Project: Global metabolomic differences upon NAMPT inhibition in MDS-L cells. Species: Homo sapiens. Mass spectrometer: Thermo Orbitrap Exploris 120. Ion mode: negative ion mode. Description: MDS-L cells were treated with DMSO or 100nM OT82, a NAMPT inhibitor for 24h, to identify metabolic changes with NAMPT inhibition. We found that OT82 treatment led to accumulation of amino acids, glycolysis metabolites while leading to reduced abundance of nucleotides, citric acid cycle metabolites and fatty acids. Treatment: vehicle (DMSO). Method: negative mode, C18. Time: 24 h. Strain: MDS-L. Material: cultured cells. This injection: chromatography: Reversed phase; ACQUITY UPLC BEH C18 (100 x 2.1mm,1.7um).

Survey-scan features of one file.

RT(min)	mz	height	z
2.47	114.020	6.2e4	-
2.47	185.045	5.1e4	-
2.47	627.539	5.0e4	-
2.47	264.161	5.0e4	-
2.47	323.091	3.1e4	-
2.47	248.080	3.3e5	-
2.47	447.064	1.7e5	-
2.47	297.280	6.3e4	-
2.47	171.832	5.6e4	-
2.47	535.349	4.1e4	-
2.47	227.074	3.9e4	-
2.47	317.124	3.6e4	-
2.47	249.153	3.3e4	-
2.47	421.148	3.1e4	-
2.48	408.268	1.1e5	-
2.48	66.018	7.5e4	-
2.48	443.259	7.4e4	-
2.48	441.253	7.1e4	-
2.48	137.024	5.7e4	-
2.48	417.211	5.3e4	-
2.48	491.191	5.0e4	-
2.48	810.528	4.6e4	-
2.48	311.981	4.2e4	-
2.48	187.134	4.1e4	-
2.48	371.317	3.8e4	-
2.48	404.328	3.7e4	-
2.48	116.952	2.7e4	-
2.48	99.926	2.5e5	-
2.48	158.871	1.2e5	-
2.48	155.071	5.1e4	-
2.48	698.972	3.9e4	-
2.48	671.350	3.1e4	-
2.49	196.029	6.0e4	-
2.49	146.962	5.7e4	-
2.49	393.313	4.6e4	-
2.49	536.406	4.0e4	-
2.49	242.176	3.9e4	-
2.50	113.061	4.7e4	-
2.50	240.077	4.4e4	-
2.50	581.318	3.3e4	-
2.50	507.191	2.8e4	-
2.50	299.202	2.3e5	-
2.50	143.071	1.2e5	-
2.50	299.114	4.3e4	-
2.50	308.198	4.2e4	-
2.50	117.019	4.1e4	-
2.50	313.176	3.7e4	-
2.50	73.030	3.3e4	-
2.51	629.497	1.4e5	-
2.51	369.301	1.3e5	-
2.51	315.109	3.9e4	-
2.51	383.317	2.9e4	-
2.51	712.486	2.8e4	-
2.51	366.222	3.8e5	-
2.51	341.270	7.3e4	-
2.51	601.523	6.5e4	-
2.51	850.490	6.0e4	-
2.51	221.082	5.7e4	-
2.51	778.560	5.0e4	-
2.51	303.109	5.0e4	-
2.51	678.553	4.9e4	-
2.51	285.098	4.3e4	-
2.51	275.150	4.2e4	-
2.51	211.061	4.0e4	-
2.51	243.160	3.6e4	-
2.51	614.358	2.6e5	1
2.51	227.093	9.4e4	-
2.51	226.189	7.5e4	-
2.51	481.302	6.3e4	-
2.51	115.921	5.2e4	-
2.51	489.269	5.0e4	-
2.51	115.004	5.0e4	-
2.51	71.014	4.8e4	-
2.51	455.277	4.5e4	-
2.51	155.035	4.4e4	-
2.51	239.092	4.3e4	-
2.51	528.256	4.1e4	-
2.51	247.082	4.1e4	-
2.51	633.459	4.1e4	-
2.51	403.138	3.5e4	-
2.51	145.027	3.4e4	-
2.51	339.236	2.7e4	-
2.52	168.034	5.7e4	-
2.52	433.336	4.5e4	-
2.52	269.103	4.2e4	-
2.52	143.108	3.9e4	-
2.52	445.247	3.8e4	-
2.52	124.002	3.6e4	-
2.52	501.398	3.4e4	-
2.52	194.049	9.3e4	-
2.52	731.436	4.7e4	-
2.52	128.933	4.2e4	-
2.52	201.041	2.9e4	-
2.53	543.482	2.1e5	1
2.53	555.481	1.6e5	1
2.53	429.213	1.1e5	-
2.53	748.522	9.0e4	-
2.53	687.579	6.6e4	-
2.53	95.952	5.3e4	-
2.53	100.926	4.9e4	-
2.53	515.282	4.9e4	-
2.53	313.239	4.4e4	-
2.53	307.189	3.7e4	-
2.53	345.168	3.3e4	-
2.53	301.217	1.5e5	1
2.53	307.159	6.5e4	-
2.53	711.479	5.6e4	-
2.53	527.199	5.4e4	-
2.53	134.047	4.1e4	-
2.54	248.973	5.1e4	-
2.54	201.906	1.1e5	-
2.54	557.497	5.6e4	-
2.55	239.060	2.6e5	-
2.55	298.156	1.4e5	-
2.55	223.028	9.7e4	-
2.55	157.872	5.7e4	-
2.55	115.921	5.1e4	-
2.55	497.093	4.3e4	-
2.55	285.134	4.3e4	-
2.55	165.041	4.0e4	-
2.55	413.327	3.8e4	-
2.55	399.252	3.6e4	-
2.55	145.051	7.2e4	-
2.55	169.051	5.3e4	-
2.55	257.140	4.7e4	-
2.55	68.002	4.7e4	-
2.55	75.009	4.6e4	-
2.55	137.987	4.3e4	-
2.55	215.129	3.6e4	-
2.55	112.999	3.1e4	-
2.55	369.268	3.0e4	-
2.55	136.991	4.5e4	-
2.55	169.087	3.9e4	-
2.55	678.450	3.5e4	-
2.55	425.258	3.0e4	-
2.56	409.262	3.9e4	-
2.56	155.071	3.8e4	-
2.56	442.266	3.2e4	-
2.56	153.869	4.9e4	-
2.56	160.911	3.4e4	-
2.56	311.982	3.3e4	-
2.56	627.539	3.2e4	-
2.57	180.957	5.2e4	-
2.57	501.398	3.6e4	-
2.57	211.098	3.1e4	-
2.57	616.358	2.9e4	-
2.57	289.129	5.1e4	-
2.57	145.027	3.7e4	-
2.57	116.964	3.5e4	-
2.57	211.134	3.2e4	-
2.57	580.360	2.8e4	-
2.58	99.926	2.5e5	-
2.58	339.290	1.5e5	1
2.58	256.846	1.0e5	-
2.58	113.024	4.5e4	-
2.58	128.942	4.4e4	-
2.58	80.002	4.3e4	-
2.58	218.852	3.5e4	-
2.58	116.893	3.0e4	-
2.58	243.124	6.4e4	-
2.58	99.045	4.9e4	-
2.58	185.045	3.9e4	-
2.58	487.268	3.4e4	-
2.59	199.007	9.3e4	-
2.59	203.056	6.7e4	-
2.59	325.079	6.7e4	-
2.59	129.976	4.0e4	-
2.59	121.039	3.8e4	-
2.59	373.187	3.8e4	-
2.59	862.553	3.3e4	-
2.59	83.025	1.5e5	-
2.59	426.188	7.9e4	-
2.59	79.030	4.9e4	-
2.59	249.153	4.4e4	-
2.59	249.078	3.9e4	-
2.59	313.129	3.8e4	-
2.59	313.175	3.5e4	-
2.59	73.030	3.3e4	-
2.59	587.238	3.3e4	-
2.59	299.114	3.0e4	-
2.60	589.336	1.7e5	-
2.60	271.119	9.1e4	-
2.60	169.834	9.0e4	-
2.60	277.217	7.2e4	-
2.60	261.098	4.4e4	-
2.60	171.030	4.4e4	-
2.60	521.387	2.9e4	-
2.60	678.297	1.0e5	-
2.60	251.202	8.6e4	-
2.60	126.905	8.4e4	-
2.60	136.862	8.0e4	-
2.60	135.043	5.4e4	-
2.60	127.077	4.5e4	-
2.60	399.975	4.2e4	-
2.60	315.109	4.1e4	-
2.60	595.371	3.5e4	-
2.60	657.529	7.5e4	-
2.60	445.336	4.4e4	-
2.60	137.024	3.7e4	-
2.60	112.923	3.1e4	-
2.60	247.082	3.1e4	-
2.60	447.236	2.9e4	-
2.60	78.959	2.7e4	-
2.61	185.045	4.2e4	-
2.61	535.350	3.6e4	-
2.61	379.244	3.3e4	-
2.61	189.077	4.8e4	-
2.61	128.942	4.1e4	-
2.61	117.019	3.0e4	-
2.61	425.257	3.0e4	-
2.61	213.113	2.8e4	-
2.62	122.976	5.0e4	-
2.62	433.336	3.5e4	-
2.62	227.202	1.6e5	-
2.62	590.338	7.3e4	-
2.62	455.267	6.3e4	-
2.62	201.113	5.3e4	-
2.62	242.176	5.1e4	-
2.62	136.991	4.5e4	-
2.62	570.331	3.2e4	-
2.63	136.863	2.7e5	-
2.63	285.244	2.1e5	-
2.63	239.202	1.5e5	-
2.63	173.082	8.2e4	-
2.63	241.996	5.5e4	-
2.63	779.570	5.3e4	-
2.63	569.497	5.0e4	-
2.63	487.268	4.5e4	-
2.63	147.019	3.8e4	-
2.63	679.548	3.3e4	-
2.63	712.487	3.2e4	-
2.63	121.944	4.3e4	-
2.63	171.832	4.1e4	-
2.63	215.129	3.2e4	-
2.63	199.134	3.0e4	-
2.64	156.997	5.3e4	-
2.64	288.778	4.4e4	-
2.64	671.350	4.2e4	-
2.64	243.160	3.7e4	-
2.64	289.093	3.2e4	-
2.64	779.518	2.9e4	-
2.64	158.911	2.7e4	-
2.64	99.926	2.4e5	-
2.64	83.025	1.6e5	-
2.64	417.211	4.4e4	-
2.64	117.019	4.2e4	-
2.64	533.352	3.4e5	-
2.64	299.259	9.8e4	-
2.64	571.513	9.3e4	-
2.64	217.108	5.6e4	-
2.64	320.190	4.9e4	-
2.64	242.221	4.5e4	-
2.64	229.145	3.7e4	-
2.64	313.275	3.6e4	-
2.64	315.109	3.4e4	-
2.64	616.356	3.3e4	-
2.64	395.293	3.1e4	-
2.64	571.326	3.1e4	-
2.64	580.361	3.1e4	-
2.64	145.087	2.7e4	-
2.65	163.040	7.4e4	-
2.65	331.140	5.9e4	-
2.65	145.027	4.9e4	-
2.65	269.103	3.8e4	-
2.65	501.435	3.7e4	-
2.65	301.093	3.6e4	-
2.65	134.047	3.6e4	-
2.65	237.099	3.3e4	-
2.65	143.108	3.1e4	-
2.65	210.044	3.1e4	-
2.65	83.050	3.0e4	-
2.65	159.919	2.8e4	-
2.65	613.560	1.5e5	-
2.65	327.180	7.5e4	-
2.65	317.124	6.7e4	-
2.65	838.560	5.1e4	-
2.65	501.398	4.5e4	-
2.65	171.030	4.1e4	-
2.65	287.150	4.1e4	-
2.65	317.161	3.8e4	-
2.65	233.103	3.5e4	-
2.65	343.171	3.4e4	-
2.66	241.217	2.0e5	-
2.66	327.254	5.8e4	-
2.66	85.004	4.7e4	-
2.66	155.071	3.9e4	-
2.66	337.236	3.7e4	-
2.66	775.549	3.5e4	-
2.66	96.020	3.3e4	-
2.66	387.293	5.0e4	-
2.66	393.313	4.6e4	-
2.66	68.002	4.6e4	-
2.66	285.134	4.2e4	-
2.66	122.025	3.0e4	-
2.66	445.248	2.9e4	-
2.67	118.016	9.6e4	-
2.67	229.072	8.3e4	-
2.67	185.044	3.9e4	-
2.67	103.957	3.8e4	-
2.67	704.569	3.7e4	-
2.67	84.009	3.7e4	-
2.67	255.196	3.4e4	-
2.67	116.944	3.2e4	-
2.67	136.863	2.5e5	-
2.67	229.108	7.5e4	-
2.67	408.269	6.7e4	-
2.67	69.009	5.1e4	-
2.67	211.988	4.6e4	-
2.67	303.109	4.3e4	-
2.67	313.238	4.0e4	-
2.67	96.009	3.9e4	-
2.67	181.018	3.9e4	-
2.67	116.894	3.8e4	-
2.67	211.061	3.5e4	-
2.67	445.336	3.4e4	-
2.68	137.987	5.4e4	-
2.68	116.952	3.7e4	-
2.68	215.056	9.7e4	-
2.68	539.326	5.9e4	-
2.68	128.933	4.8e4	-
2.68	185.045	4.3e4	-
2.68	141.924	4.1e4	-
2.68	249.153	3.3e4	-
2.69	117.020	3.2e4	-
2.69	275.150	3.6e4	-
2.70	513.355	3.7e4	-
2.70	711.981	3.2e4	-
2.70	246.106	2.9e4	-
2.70	323.190	1.5e5	-
2.70	241.072	1.2e5	-
2.70	633.528	9.3e4	-
2.70	295.189	5.2e4	-
2.70	354.204	4.3e4	-
2.70	220.968	3.5e4	-
2.70	272.971	2.7e4	-
2.71	309.205	2.4e5	1
2.71	701.594	2.1e5	1
2.71	635.475	9.5e4	1
2.71	285.160	6.4e4	-
2.71	911.565	5.3e4	-
2.71	345.155	4.7e4	-
2.71	169.087	4.3e4	-
2.71	129.976	4.3e4	-
2.71	225.113	3.9e4	-
2.71	654.462	3.3e4	-
2.72	429.108	2.7e5	1
2.72	478.390	5.6e4	-
2.72	467.081	4.5e4	-
2.72	515.282	3.9e4	-
2.72	804.576	3.8e4	-
2.72	731.436	3.6e4	-
2.72	634.532	3.4e4	-
2.72	116.904	3.3e4	-
2.72	68.002	3.2e4	-
2.72	87.009	2.7e5	-
2.72	255.088	1.2e5	-
2.72	299.259	1.1e5	-
2.72	465.084	6.4e4	-
2.72	862.553	4.9e4	-
2.72	778.560	4.7e4	-
2.72	288.778	4.2e4	-
2.72	451.325	4.2e4	-
2.72	301.093	4.1e4	-
2.72	327.145	3.1e4	-
2.72	73.030	2.9e4	-
2.73	372.294	3.2e5	1
2.73	166.994	2.6e5	-
2.73	537.384	1.8e5	-
2.73	94.981	1.8e5	-
2.73	516.391	1.6e5	1
2.73	121.030	1.3e5	-
2.73	273.098	1.2e5	-
2.73	168.989	1.1e5	-
2.73	659.544	5.6e4	-
2.73	98.025	5.6e4	-
2.73	285.207	4.2e4	-
2.73	392.284	3.9e4	-
2.73	470.287	3.8e4	-
2.73	701.539	3.7e4	-
2.73	479.356	3.7e4	-
2.73	761.561	3.6e4	-
2.73	865.571	3.5e4	-
2.73	116.963	3.3e4	-
2.73	111.009	3.2e4	-
2.73	181.018	3.2e4	-
2.73	266.147	3.1e4	-
2.73	405.286	2.9e4	-
2.73	616.355	2.8e4	-
2.73	310.178	9.9e4	-
2.73	341.270	8.4e4	-
2.73	369.259	5.9e4	-
2.73	199.098	5.8e4	-
2.73	257.067	5.6e4	-
2.73	157.872	5.3e4	-
2.73	766.539	5.2e4	-
2.73	122.024	5.0e4	-
2.73	442.266	4.9e4	-
2.73	95.952	4.7e4	-
2.73	185.045	4.3e4	-
2.73	261.098	4.3e4	-
